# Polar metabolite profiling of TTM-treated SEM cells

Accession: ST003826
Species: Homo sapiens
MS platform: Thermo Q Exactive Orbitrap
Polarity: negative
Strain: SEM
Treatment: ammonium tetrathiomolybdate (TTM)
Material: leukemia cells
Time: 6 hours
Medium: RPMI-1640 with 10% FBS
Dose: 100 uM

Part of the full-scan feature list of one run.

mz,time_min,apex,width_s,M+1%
382.992,10.76,2.9e5,14,-
496.061,10.76,2.4e5,6,-
74.025,10.78,8.6e5,17,-
289.032,10.78,6.6e5,18,-
105.023,10.78,6.4e5,18,-
537.052,10.78,5.0e5,10,-
264.473,10.78,4.3e5,20,-
151.040,10.78,2.3e5,9,-
173.045,10.78,2.2e5,9,-
204.051,10.80,2.2e6,17,-
118.014,10.80,8.1e5,12,-
88.988,10.82,1.2e6,9,-
346.055,10.82,4.9e5,22,-
282.054,10.82,4.0e5,19,-
369.030,10.82,3.3e5,9,-
324.057,10.82,2.9e5,14,-
511.074,10.82,2.6e5,9,-
377.016,10.84,1.1e6,17,-
365.016,10.84,1.0e6,12,-
318.046,10.84,3.2e5,27,-
228.014,10.84,2.5e5,17,-
135.024,10.86,2.7e6,17,-
378.036,10.86,2.5e6,17,-
452.048,10.86,2.2e6,27,22
295.066,10.86,1.9e6,28,-
527.068,10.86,1.5e6,15,32
240.014,10.86,1.3e6,12,-
288.917,10.86,7.5e5,63,-
249.042,10.86,7.0e5,21,-
163.021,10.86,3.3e5,9,-
157.050,10.86,2.5e5,25,-
135.034,10.88,2.1e6,19,-
173.009,10.88,2.0e6,13,-
406.031,10.88,1.6e6,12,-
409.043,10.88,1.5e6,28,-
426.981,10.88,1.5e6,20,-
279.052,10.88,1.5e6,20,-
135.036,10.88,1.4e6,12,-
111.008,10.88,1.2e6,16,-
272.041,10.88,9.3e5,29,-
352.040,10.88,6.1e5,24,-
207.023,10.88,5.4e5,8,-
452.992,10.88,5.3e5,20,-
457.994,10.88,5.2e5,15,-
135.020,10.88,5.2e5,23,-
135.072,10.88,5.1e5,15,-
526.071,10.88,5.1e5,10,-
134.988,10.88,4.4e5,14,-
459.904,10.88,4.3e5,23,-
408.046,10.88,4.1e5,21,-
481.063,10.88,3.8e5,32,-
440.996,10.88,3.4e5,10,-
100.985,10.88,2.9e5,51,-
139.003,10.88,2.7e5,5,-
146.024,10.88,2.2e5,6,-
184.025,10.90,1.2e6,12,-
423.060,10.90,7.9e5,12,-
458.999,10.90,4.3e5,34,-
201.981,10.90,3.5e5,137,-
346.041,10.90,2.8e5,16,-
437.018,10.92,3.0e6,29,-
399.041,10.92,8.3e5,15,-
735.981,10.92,7.9e5,15,58
534.968,10.92,6.0e5,15,-
310.988,10.92,5.6e5,29,-
282.019,10.92,5.3e5,10,-
308.062,10.92,3.2e5,21,-
366.104,10.92,2.8e5,17,-
296.070,10.92,2.7e5,14,-
197.982,10.92,2.7e5,41,-
118.004,10.92,2.7e5,46,-
213.040,10.92,2.6e5,22,-
252.014,10.92,2.5e5,10,-
456.992,10.94,3.3e6,17,-
307.047,10.94,2.0e6,17,-
453.032,10.94,7.2e5,28,-
105.757,10.94,4.8e5,16,-
328.030,10.94,3.2e5,14,-
541.065,10.94,2.9e5,13,-
129.038,10.94,2.8e5,30,-
208.046,10.94,2.5e5,10,-
135.024,10.96,2.5e6,19,-
402.994,10.96,1.0e6,14,-
152.986,10.96,7.3e5,12,-
438.981,10.96,5.7e5,12,-
434.061,10.96,5.4e5,21,-
333.018,10.96,3.4e5,12,-
328.067,10.96,2.9e5,13,-
469.046,10.96,2.4e5,12,-
435.058,10.97,1.9e6,20,17
350.041,10.97,1.2e6,24,-
495.043,10.97,9.1e5,9,-
491.048,10.97,4.6e5,24,-
278.057,10.97,3.9e5,14,-
598.102,10.97,2.4e5,12,-
439.052,10.99,3.8e5,25,-
284.040,10.99,2.9e5,26,-
114.019,10.99,2.4e5,41,-
109.029,10.99,2.3e5,12,-
104.035,11.01,3.7e6,12,-
